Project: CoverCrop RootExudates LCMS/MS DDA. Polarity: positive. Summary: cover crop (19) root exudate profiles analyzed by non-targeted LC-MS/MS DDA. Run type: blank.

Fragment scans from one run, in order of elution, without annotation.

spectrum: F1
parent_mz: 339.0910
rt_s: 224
peak_list:
- [88.0457, 595]
- [102.0543, 606]
- [112.1123, 3628]
- [115.0564, 406]
- [121.0290, 1192]
- [127.0776, 385]
- [149.0250, 10000]
- [163.1232, 458]
- [166.1230, 532]
- [222.1326, 437]
- [228.1492, 400]
- [258.1303, 421]
- [321.1891, 508]
- [321.2141, 408]

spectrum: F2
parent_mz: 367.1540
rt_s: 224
peak_list:
- [112.1118, 3979]
- [130.0537, 2180]
- [136.0762, 2915]
- [144.0684, 10000]
- [147.0749, 3389]
- [147.0836, 5596]
- [166.0903, 2206]
- [173.1111, 4253]
- [265.1462, 1864]
- [297.1871, 2942]
- [307.1763, 3545]
- [308.2074, 1838]
- [349.2134, 2153]
- [350.1586, 2048]

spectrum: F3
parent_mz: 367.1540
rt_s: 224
peak_list:
- [84.0554, 3377]
- [112.0776, 3385]
- [112.1119, 8882]
- [120.0846, 3739]
- [147.0795, 8188]
- [158.0934, 3336]
- [196.1190, 3336]
- [234.1132, 3726]
- [237.1210, 4749]
- [252.1434, 5205]
- [265.1430, 6368]
- [266.1351, 3336]
- [307.1382, 3739]
- [349.2174, 10000]

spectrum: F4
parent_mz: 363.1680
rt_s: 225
peak_list:
- [112.1129, 10000]
- [135.0861, 6571]
- [160.1032, 3503]
- [189.1286, 3830]
- [196.1073, 3722]
- [199.1304, 3722]
- [236.1267, 5635]
- [242.1915, 4104]
- [283.0221, 3665]
- [291.2160, 3448]
- [304.1590, 3722]
- [304.2048, 3402]
- [346.1955, 6512]
- [346.2089, 5267]

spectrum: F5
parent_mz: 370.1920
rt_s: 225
peak_list:
- [112.1120, 10000]
- [112.1169, 6525]
- [183.1012, 7072]
- [185.1264, 5046]
- [197.0509, 3631]
- [210.1525, 5374]
- [229.0895, 3751]
- [234.1746, 3582]
- [264.1663, 3867]
- [270.1779, 5752]
- [324.1849, 4905]
- [324.2139, 6894]
- [325.1592, 3898]
- [370.1942, 5276]

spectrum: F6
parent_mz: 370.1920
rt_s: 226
peak_list:
- [111.0426, 2122]
- [112.1124, 10000]
- [124.0839, 2229]
- [128.0731, 2057]
- [137.0953, 1840]
- [140.1127, 1884]
- [197.0637, 2316]
- [210.1493, 4502]
- [216.1115, 2046]
- [271.1040, 1948]
- [324.2201, 5757]
- [325.2235, 2229]
- [352.2129, 2822]
- [370.1865, 2347]

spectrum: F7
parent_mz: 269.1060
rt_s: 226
peak_list:
- [55.0569, 2053]
- [95.0853, 1920]
- [97.0722, 2087]
- [112.0821, 1776]
- [112.1086, 8027]
- [112.1152, 10000]
- [120.0879, 1583]
- [123.0788, 1694]
- [123.0887, 1711]
- [134.0971, 2135]
- [149.1162, 2231]
- [152.1051, 1583]
- [173.1039, 1776]
- [252.2223, 1752]

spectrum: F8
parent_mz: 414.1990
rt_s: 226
peak_list:
- [104.1054, 8457]
- [104.1145, 6924]
- [111.0812, 2352]
- [112.1112, 3318]
- [128.0705, 2020]
- [154.0595, 1569]
- [184.0729, 6543]
- [184.0809, 10000]
- [287.1095, 2172]
- [293.7858, 1688]
- [309.1565, 1598]
- [330.1369, 1598]
- [396.2351, 1790]
- [414.2009, 6030]

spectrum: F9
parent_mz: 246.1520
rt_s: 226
peak_list:
- [105.0714, 946]
- [121.0322, 916]
- [121.0903, 1652]
- [123.0925, 1246]
- [144.0824, 946]
- [145.1033, 1403]
- [146.0936, 2217]
- [146.1016, 1401]
- [159.1051, 1515]
- [160.1102, 848]
- [164.1088, 10000]
- [165.1019, 1126]
- [165.1156, 1532]
- [180.0872, 1396]

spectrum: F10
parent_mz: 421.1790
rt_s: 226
peak_list:
- [112.1116, 10000]
- [135.0794, 3713]
- [167.0802, 3761]
- [182.0959, 2952]
- [200.1185, 4188]
- [205.0658, 2667]
- [219.1783, 3237]
- [246.1712, 2998]
- [286.1536, 4237]
- [289.1734, 2713]
- [364.1476, 3713]
- [403.2352, 6237]
- [404.1973, 5300]
- [404.2260, 8155]

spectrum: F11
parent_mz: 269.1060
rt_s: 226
peak_list:
- [83.0916, 2172]
- [95.0849, 1072]
- [97.0703, 2109]
- [109.1035, 1951]
- [111.0830, 1197]
- [112.1131, 10000]
- [123.0792, 1531]
- [134.0994, 1195]
- [139.1158, 1422]
- [151.1065, 1670]
- [152.1054, 1547]
- [167.0659, 1722]
- [170.1147, 1530]
- [179.0481, 1037]

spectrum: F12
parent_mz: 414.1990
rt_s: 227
peak_list:
- [82.0764, 2100]
- [104.1052, 6748]
- [112.1142, 2172]
- [118.0730, 2018]
- [184.0738, 10000]
- [184.0879, 4412]
- [197.1041, 1479]
- [204.1453, 1432]
- [217.0599, 2529]
- [227.1205, 1455]
- [257.0934, 1479]
- [307.2401, 1432]
- [369.1382, 1742]
- [397.1707, 1891]

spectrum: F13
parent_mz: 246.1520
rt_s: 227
peak_list:
- [120.0812, 1040]
- [121.0884, 1831]
- [121.0959, 1058]
- [123.0909, 1667]
- [130.0676, 1254]
- [146.0968, 2188]
- [148.0740, 1392]
- [150.0944, 964]
- [160.1159, 1147]
- [164.1075, 10000]
- [165.1043, 1697]
- [174.1154, 1116]
- [200.1424, 1177]
- [246.1540, 1049]

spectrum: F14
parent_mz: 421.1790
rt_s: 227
peak_list:
- [95.0867, 6459]
- [112.1155, 4908]
- [135.0811, 7239]
- [138.0923, 6226]
- [149.0921, 4353]
- [153.0617, 4827]
- [170.1154, 4590]
- [284.1311, 4204]
- [306.1774, 7938]
- [319.1344, 4972]
- [324.2156, 9960]
- [350.1888, 5293]
- [404.2260, 10000]
- [404.2482, 4566]

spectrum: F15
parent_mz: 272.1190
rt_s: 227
peak_list:
- [87.0466, 2252]
- [92.0556, 1823]
- [109.0652, 6865]
- [111.0319, 1987]
- [112.1128, 2390]
- [123.0773, 8589]
- [123.0848, 10000]
- [143.0845, 1921]
- [144.0693, 1921]
- [150.0964, 2849]
- [150.1036, 2418]
- [191.0784, 2883]
- [212.1265, 3379]
- [254.1465, 3313]

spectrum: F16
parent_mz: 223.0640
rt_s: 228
peak_list:
- [95.0623, 1625]
- [97.9691, 2610]
- [105.0726, 2175]
- [108.0903, 1434]
- [119.0563, 1650]
- [121.0713, 1825]
- [122.1014, 1600]
- [123.0937, 10000]
- [134.9884, 1400]
- [140.0871, 1825]
- [141.0995, 2125]
- [147.0064, 1675]
- [165.0100, 1324]
- [183.0653, 1575]

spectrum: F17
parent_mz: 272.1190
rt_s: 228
peak_list:
- [67.0558, 818]
- [86.0620, 2319]
- [102.0592, 1017]
- [109.0655, 4919]
- [109.0775, 948]
- [112.1108, 831]
- [123.0812, 10000]
- [123.0878, 2405]
- [126.0922, 1119]
- [135.0817, 1067]
- [161.0714, 1514]
- [190.0856, 856]
- [191.0841, 1129]
- [212.1264, 1692]

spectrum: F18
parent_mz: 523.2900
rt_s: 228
peak_list:
- [95.0642, 850]
- [104.1042, 2090]
- [104.1115, 4114]
- [131.0620, 707]
- [184.0740, 2673]
- [237.1097, 748]
- [258.1684, 871]
- [340.2521, 2341]
- [362.2367, 901]
- [421.2183, 779]
- [464.2425, 10000]
- [465.2482, 1648]
- [490.1725, 728]
- [523.2958, 3491]

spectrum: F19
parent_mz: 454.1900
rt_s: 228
peak_list:
- [135.0771, 6881]
- [181.0926, 7139]
- [195.0756, 7397]
- [211.0736, 7751]
- [226.1314, 6624]
- [260.1025, 6753]
- [276.1552, 9607]
- [289.1504, 7790]
- [296.1325, 7403]
- [311.1968, 7661]
- [337.2185, 7919]
- [349.2176, 8698]
- [356.1843, 10000]
- [437.2312, 9871]

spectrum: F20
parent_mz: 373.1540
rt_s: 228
peak_list:
- [86.0939, 789]
- [86.0990, 1063]
- [112.1082, 708]
- [112.1170, 1954]
- [123.0780, 1162]
- [123.0873, 1060]
- [132.1011, 942]
- [197.1414, 1044]
- [202.0552, 1323]
- [243.1376, 751]
- [252.1607, 698]
- [261.1321, 10000]
- [271.1869, 1027]
- [302.1362, 709]

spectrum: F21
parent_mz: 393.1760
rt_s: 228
peak_list:
- [107.0563, 2917]
- [112.1089, 3352]
- [135.0817, 4951]
- [142.1212, 3101]
- [169.0938, 3564]
- [194.1217, 3333]
- [224.1106, 3611]
- [228.1440, 3010]
- [244.1928, 4788]
- [293.1884, 3193]
- [348.2322, 2917]
- [375.1791, 4121]
- [375.1944, 3379]
- [376.2217, 10000]

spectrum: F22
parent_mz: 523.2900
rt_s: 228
peak_list:
- [104.1058, 1217]
- [104.1119, 1058]
- [184.0749, 2290]
- [221.1226, 1005]
- [253.1521, 681]
- [258.1721, 1267]
- [340.2487, 3026]
- [364.1856, 782]
- [464.2423, 10000]
- [465.2274, 667]
- [465.2451, 734]
- [505.2767, 860]
- [505.3079, 782]
- [506.2348, 770]

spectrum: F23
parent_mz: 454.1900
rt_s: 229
peak_list:
- [147.0797, 5262]
- [151.1045, 4814]
- [176.0408, 4210]
- [217.0948, 4814]
- [218.1131, 4586]
- [264.9893, 4210]
- [270.0774, 4362]
- [283.6873, 10000]
- [307.1832, 4738]
- [331.6892, 5714]
- [336.1948, 5114]
- [339.1786, 5912]
- [372.2798, 4586]
- [394.2095, 4886]

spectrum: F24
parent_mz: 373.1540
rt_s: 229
peak_list:
- [85.0297, 419]
- [112.1121, 1632]
- [112.1211, 623]
- [114.1016, 668]
- [121.1010, 393]
- [123.0793, 1173]
- [145.1050, 472]
- [199.0879, 360]
- [201.0186, 485]
- [261.1320, 10000]
- [262.1379, 668]
- [274.1369, 610]
- [310.1498, 525]
- [356.1862, 406]

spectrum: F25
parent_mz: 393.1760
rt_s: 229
peak_list:
- [112.1192, 2621]
- [123.0839, 2791]
- [136.0798, 2416]
- [160.1181, 3437]
- [165.1014, 3994]
- [183.1126, 2179]
- [186.0248, 2942]
- [217.0881, 2009]
- [223.0655, 2451]
- [246.1949, 2246]
- [265.1566, 10000]
- [276.1570, 2416]
- [295.1274, 2042]
- [352.1743, 4573]

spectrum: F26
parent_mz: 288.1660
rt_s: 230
peak_list:
- [96.0513, 1317]
- [106.0672, 1268]
- [107.0896, 1951]
- [108.0459, 1219]
- [121.0886, 1422]
- [160.0476, 1366]
- [165.0312, 1610]
- [191.1065, 1195]
- [206.1171, 10000]
- [208.1785, 1317]
- [245.1792, 1268]
- [247.0535, 1268]
- [253.1336, 1439]
- [271.1840, 1244]

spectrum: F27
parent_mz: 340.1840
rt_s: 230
peak_list:
- [84.0510, 947]
- [112.1129, 10000]
- [113.0596, 1240]
- [204.1257, 880]
- [209.1595, 1602]
- [213.1915, 1266]
- [235.1471, 869]
- [252.1072, 823]
- [256.2086, 958]
- [258.1328, 936]
- [262.1531, 1151]
- [264.1646, 1309]
- [322.2297, 869]
- [338.1348, 869]

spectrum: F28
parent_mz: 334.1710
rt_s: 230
peak_list:
- [125.0835, 1270]
- [135.0905, 1227]
- [147.1080, 1197]
- [162.0933, 1357]
- [178.0599, 1222]
- [193.1030, 1110]
- [201.0146, 1343]
- [230.1591, 1357]
- [234.1254, 1120]
- [246.1521, 1153]
- [252.1225, 10000]
- [253.1255, 1416]
- [319.1203, 1295]
- [319.1328, 1085]

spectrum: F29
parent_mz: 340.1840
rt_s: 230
peak_list:
- [97.0638, 1005]
- [107.0869, 1096]
- [109.0655, 1571]
- [112.1139, 10000]
- [112.1203, 1945]
- [135.0794, 1137]
- [149.0985, 3547]
- [151.1077, 1236]
- [170.1183, 1431]
- [235.1894, 1324]
- [252.1719, 1035]
- [258.1140, 1081]
- [266.2024, 1035]
- [322.2088, 1127]

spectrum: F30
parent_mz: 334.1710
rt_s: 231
peak_list:
- [112.1118, 4055]
- [120.0791, 1422]
- [136.0779, 1619]
- [187.1287, 1816]
- [206.1388, 1903]
- [225.0597, 2013]
- [234.1164, 2646]
- [252.1239, 10000]
- [260.2052, 1444]
- [288.1715, 1619]
- [288.1829, 1421]
- [298.1769, 1466]
- [316.1912, 3572]
- [319.1226, 2113]

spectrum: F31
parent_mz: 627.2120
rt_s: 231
peak_list:
- [171.0735, 5188]
- [189.0880, 4716]
- [290.0521, 5281]
- [300.1607, 10000]
- [310.1811, 4339]
- [401.1616, 4151]
- [408.1946, 7828]
- [465.1807, 9620]
- [504.7664, 5188]
- [568.2154, 4339]
- [569.2655, 5943]
- [609.2311, 5000]
- [609.2648, 7828]
- [610.3208, 4529]

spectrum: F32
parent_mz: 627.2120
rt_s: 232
peak_list:
- [168.0774, 4928]
- [200.0953, 6281]
- [297.1068, 5892]
- [359.1023, 4056]
- [383.1619, 4539]
- [457.2798, 5507]
- [461.2467, 4252]
- [505.5205, 4637]
- [510.1185, 4154]
- [568.2701, 4637]
- [606.9412, 8405]
- [609.1398, 5216]
- [609.2218, 10000]
- [610.3147, 4732]

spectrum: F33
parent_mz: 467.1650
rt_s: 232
peak_list:
- [120.0874, 6497]
- [145.0661, 6185]
- [147.0850, 6500]
- [149.0996, 9077]
- [155.0889, 5773]
- [300.1541, 8560]
- [335.1403, 7116]
- [354.1904, 6598]
- [366.1191, 6185]
- [375.1400, 6703]
- [408.2305, 6489]
- [422.1732, 5979]
- [449.2429, 10000]
- [450.3340, 8762]

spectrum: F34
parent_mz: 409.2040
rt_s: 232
peak_list:
- [112.1181, 3666]
- [115.0766, 3240]
- [126.0550, 6526]
- [168.1446, 4768]
- [177.0867, 3563]
- [252.1606, 3980]
- [264.1300, 4572]
- [310.1287, 4401]
- [310.1431, 3008]
- [312.2327, 4165]
- [374.1585, 5521]
- [374.1737, 3930]
- [391.2304, 4511]
- [392.1674, 10000]

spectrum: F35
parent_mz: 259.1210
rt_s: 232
peak_list:
- [93.0755, 4674]
- [117.0747, 6354]
- [120.0820, 6543]
- [130.0714, 6323]
- [134.0885, 4954]
- [136.9379, 7848]
- [139.0978, 5890]
- [142.0888, 8225]
- [144.0609, 4674]
- [173.0995, 6073]
- [178.0906, 10000]
- [181.9971, 5421]
- [186.1116, 5046]
- [242.1682, 6680]

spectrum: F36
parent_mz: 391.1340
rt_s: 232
peak_list:
- [95.0568, 905]
- [135.0793, 921]
- [164.0740, 988]
- [164.1160, 703]
- [212.1344, 737]
- [220.1073, 1230]
- [228.1024, 946]
- [256.0926, 785]
- [258.1130, 1097]
- [259.1110, 762]
- [270.1167, 1902]
- [316.1227, 10000]
- [317.1299, 1246]
- [374.2443, 965]

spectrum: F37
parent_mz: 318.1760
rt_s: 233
peak_list:
- [108.0812, 1102]
- [109.0848, 114]
- [123.0944, 118]
- [148.1130, 762]
- [149.1211, 110]
- [172.1112, 124]
- [174.0994, 112]
- [178.0932, 233]
- [189.1070, 132]
- [190.1248, 464]
- [236.1289, 10000]
- [237.1289, 626]
- [242.1575, 172]
- [318.1791, 250]

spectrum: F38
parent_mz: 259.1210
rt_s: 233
peak_list:
- [84.0526, 6582]
- [91.0578, 9496]
- [105.0710, 9496]
- [109.0646, 9745]
- [112.1147, 6836]
- [117.0670, 7213]
- [122.0756, 9496]
- [160.9893, 8100]
- [172.1169, 8675]
- [177.0795, 10000]
- [178.0632, 6444]
- [178.0867, 9241]
- [178.1311, 7468]
- [241.1519, 9368]

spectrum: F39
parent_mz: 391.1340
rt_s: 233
peak_list:
- [112.1164, 1094]
- [120.0837, 1188]
- [134.1073, 1201]
- [135.0786, 1709]
- [187.0787, 2058]
- [189.1178, 1536]
- [220.1363, 1188]
- [258.1136, 6230]
- [290.1933, 1349]
- [316.1021, 1364]
- [316.1196, 10000]
- [317.1227, 1309]
- [374.2024, 1455]
- [377.1397, 1121]

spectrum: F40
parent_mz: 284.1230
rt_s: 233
peak_list:
- [79.0565, 2576]
- [81.0694, 3362]
- [87.0583, 2671]
- [112.1134, 5215]
- [122.0686, 2245]
- [123.1162, 10000]
- [123.1261, 4600]
- [124.1291, 2732]
- [133.1047, 1979]
- [135.1119, 3362]
- [181.0637, 1979]
- [202.0861, 5527]
- [225.0900, 2104]
- [256.1710, 1989]

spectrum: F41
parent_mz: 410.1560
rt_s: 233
peak_list:
- [98.0616, 2026]
- [112.1119, 1960]
- [123.0893, 1548]
- [126.0570, 10000]
- [149.0205, 2139]
- [181.0896, 1584]
- [208.1354, 2917]
- [208.1464, 1417]
- [292.0818, 1372]
- [374.1450, 1373]
- [374.1627, 4478]
- [392.1693, 6611]
- [392.1878, 1821]
- [393.1777, 1904]

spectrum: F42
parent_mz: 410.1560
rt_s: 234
peak_list:
- [98.0593, 1245]
- [100.1166, 989]
- [112.1158, 1729]
- [126.0573, 10000]
- [149.0214, 2759]
- [208.1333, 3345]
- [339.2428, 1169]
- [374.1576, 3921]
- [374.1805, 1487]
- [392.1687, 5859]
- [392.1873, 3584]
- [392.2494, 1649]
- [393.1772, 1875]
- [393.2423, 1289]

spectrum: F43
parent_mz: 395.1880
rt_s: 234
peak_list:
- [97.0703, 1807]
- [112.1120, 10000]
- [122.0597, 1834]
- [122.0696, 2454]
- [123.0423, 1753]
- [123.1233, 2319]
- [126.0913, 5286]
- [132.0750, 2805]
- [137.1369, 2885]
- [178.1326, 1915]
- [188.1121, 1942]
- [212.0450, 2023]
- [267.1724, 4935]
- [377.2092, 2076]

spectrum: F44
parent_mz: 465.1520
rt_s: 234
peak_list:
- [120.0832, 2099]
- [171.1201, 3273]
- [179.0901, 3309]
- [225.0910, 2455]
- [225.2024, 2384]
- [289.1557, 2064]
- [307.1981, 2775]
- [363.2057, 2064]
- [394.2266, 2490]
- [447.1672, 10000]
- [448.1638, 3766]
- [448.1869, 4239]
- [448.3015, 2988]
- [449.1636, 2953]

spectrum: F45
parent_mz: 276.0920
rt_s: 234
peak_list:
- [107.0507, 5806]
- [109.1018, 635]
- [133.0630, 629]
- [135.0820, 10000]
- [135.0932, 1450]
- [161.0965, 1057]
- [162.0910, 771]
- [167.1037, 735]
- [195.0788, 886]
- [198.0733, 2568]
- [199.0763, 831]
- [213.0869, 1154]
- [213.0978, 1519]
- [235.0952, 778]

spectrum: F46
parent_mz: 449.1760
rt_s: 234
peak_list:
- [170.0992, 5857]
- [174.1002, 6235]
- [181.1087, 6639]
- [195.1551, 5857]
- [266.1929, 7126]
- [280.1697, 7321]
- [304.1297, 5370]
- [317.1627, 10000]
- [326.9855, 6248]
- [349.2281, 8003]
- [374.0690, 5466]
- [377.1750, 6443]
- [387.1747, 8220]
- [389.2533, 6052]

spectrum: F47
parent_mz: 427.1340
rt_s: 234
peak_list:
- [105.0767, 6501]
- [150.0575, 10000]
- [155.0935, 6000]
- [177.0896, 5833]
- [179.0670, 5167]
- [184.0751, 9481]
- [203.0544, 6836]
- [265.1082, 8916]
- [269.0912, 8248]
- [302.1440, 4916]
- [368.2070, 5666]
- [368.7024, 5585]
- [409.2050, 8115]
- [411.1943, 4916]

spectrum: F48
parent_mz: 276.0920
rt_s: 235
peak_list:
- [81.0758, 1688]
- [91.0553, 1353]
- [107.0487, 6289]
- [135.0800, 10000]
- [135.0909, 2386]
- [143.0891, 1841]
- [148.0811, 2036]
- [171.0872, 2225]
- [195.0838, 1562]
- [198.0713, 3442]
- [199.0714, 1270]
- [213.0913, 2316]
- [214.0947, 1361]
- [232.1805, 1869]

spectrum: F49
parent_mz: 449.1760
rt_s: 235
peak_list:
- [84.0678, 5073]
- [100.1151, 5303]
- [112.1168, 4924]
- [170.1470, 5000]
- [282.1848, 5605]
- [334.2435, 3863]
- [335.1935, 4694]
- [350.2105, 4166]
- [352.2302, 4621]
- [354.7304, 6134]
- [391.1595, 10000]
- [391.1823, 4771]
- [432.2849, 6742]
- [441.1814, 5073]

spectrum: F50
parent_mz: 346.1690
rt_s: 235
peak_list:
- [95.0874, 3406]
- [109.0667, 1897]
- [110.0952, 1831]
- [116.0833, 1803]
- [166.0839, 1986]
- [187.1046, 2231]
- [190.0910, 2117]
- [236.1259, 10000]
- [236.1411, 3228]
- [264.1216, 3633]
- [264.1566, 2489]
- [286.8436, 2146]
- [328.1903, 1831]
- [329.2298, 4033]

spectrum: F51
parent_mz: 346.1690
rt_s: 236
peak_list:
- [147.0848, 4241]
- [205.1376, 3491]
- [231.1213, 4163]
- [236.1297, 3613]
- [259.1874, 3848]
- [264.1205, 3281]
- [264.1294, 10000]
- [264.1641, 3491]
- [265.1221, 4365]
- [265.1369, 3611]
- [275.1548, 4966]
- [280.0928, 4341]
- [300.1914, 3804]
- [329.1852, 4250]

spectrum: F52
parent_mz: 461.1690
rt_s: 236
peak_list:
- [123.0822, 1231]
- [147.0858, 1376]
- [229.1223, 1231]
- [285.1316, 1138]
- [305.1732, 1561]
- [314.1065, 1386]
- [333.0801, 10000]
- [334.0825, 1160]
- [334.0979, 1282]
- [403.1137, 4481]
- [415.1937, 2586]
- [416.1954, 1488]
- [432.2402, 1138]
- [433.2555, 1157]

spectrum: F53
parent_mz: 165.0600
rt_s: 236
peak_list:
- [77.0378, 1767]
- [91.0573, 10000]
- [95.0825, 1466]
- [95.0930, 1993]
- [105.0615, 3108]
- [105.0715, 4482]
- [106.0655, 2728]
- [107.0481, 1504]
- [115.0555, 1429]
- [119.0814, 1880]
- [123.0837, 1504]
- [136.0797, 1729]
- [151.0611, 1541]
- [163.0658, 1535]

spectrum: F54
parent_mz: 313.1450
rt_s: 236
peak_list:
- [97.0665, 896]
- [111.0795, 1368]
- [112.1120, 4458]
- [118.0701, 881]
- [125.0570, 911]
- [139.0754, 10000]
- [151.0947, 866]
- [154.1202, 919]
- [158.0962, 1191]
- [183.1441, 1359]
- [231.0832, 1135]
- [232.1058, 881]
- [263.1881, 866]
- [298.0507, 1075]

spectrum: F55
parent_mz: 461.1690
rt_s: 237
peak_list:
- [104.1059, 2360]
- [111.0782, 1062]
- [139.0889, 1079]
- [144.0770, 1113]
- [236.0735, 1062]
- [281.0936, 1180]
- [318.1712, 1096]
- [325.2338, 1096]
- [333.0813, 10000]
- [403.1212, 3752]
- [415.1899, 2557]
- [419.2532, 1079]
- [443.2036, 1646]
- [444.3033, 1332]

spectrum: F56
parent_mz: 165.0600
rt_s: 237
peak_list:
- [77.0447, 3512]
- [91.0538, 10000]
- [93.0714, 2972]
- [104.0710, 3715]
- [107.0527, 3379]
- [108.0715, 4189]
- [115.0566, 4614]
- [119.0880, 4657]
- [121.0699, 2972]
- [123.0710, 2636]
- [123.0881, 9792]
- [139.0513, 4112]
- [139.0619, 4465]
- [148.0865, 3243]

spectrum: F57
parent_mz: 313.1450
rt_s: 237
peak_list:
- [97.0697, 1768]
- [98.9760, 642]
- [111.0816, 699]
- [112.1148, 5435]
- [115.0656, 721]
- [119.0845, 1313]
- [125.1001, 790]
- [139.0768, 10000]
- [140.0803, 1224]
- [158.0827, 869]
- [194.1202, 692]
- [223.1591, 751]
- [231.1447, 958]
- [253.2224, 1481]

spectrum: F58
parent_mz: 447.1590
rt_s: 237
peak_list:
- [194.0700, 3646]
- [194.1245, 3294]
- [215.1833, 3588]
- [220.1411, 3704]
- [247.1189, 2942]
- [267.1885, 3471]
- [285.1395, 10000]
- [298.1132, 3588]
- [303.1994, 3058]
- [305.0930, 2942]
- [371.1566, 3058]
- [390.2157, 4000]
- [402.2344, 4234]
- [430.2097, 4505]

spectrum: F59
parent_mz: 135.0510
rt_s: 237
peak_list:
- [77.0412, 10000]
- [79.0534, 1807]
- [80.0552, 1355]
- [91.0505, 5156]
- [91.0565, 9346]
- [91.0625, 3372]
- [92.0610, 1218]
- [93.0656, 2135]
- [105.0674, 2095]
- [107.0443, 1824]
- [107.0549, 1442]
- [115.0578, 3682]
- [116.0568, 1232]
- [120.0589, 1848]

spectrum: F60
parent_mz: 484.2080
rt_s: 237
peak_list:
- [104.1059, 3301]
- [104.1115, 1526]
- [114.0919, 939]
- [184.0750, 10000]
- [185.0785, 294]
- [227.1760, 753]
- [228.1645, 404]
- [341.2519, 618]
- [354.2451, 439]
- [413.2312, 245]
- [466.2236, 943]
- [466.2384, 253]
- [467.2394, 294]
- [467.3179, 259]
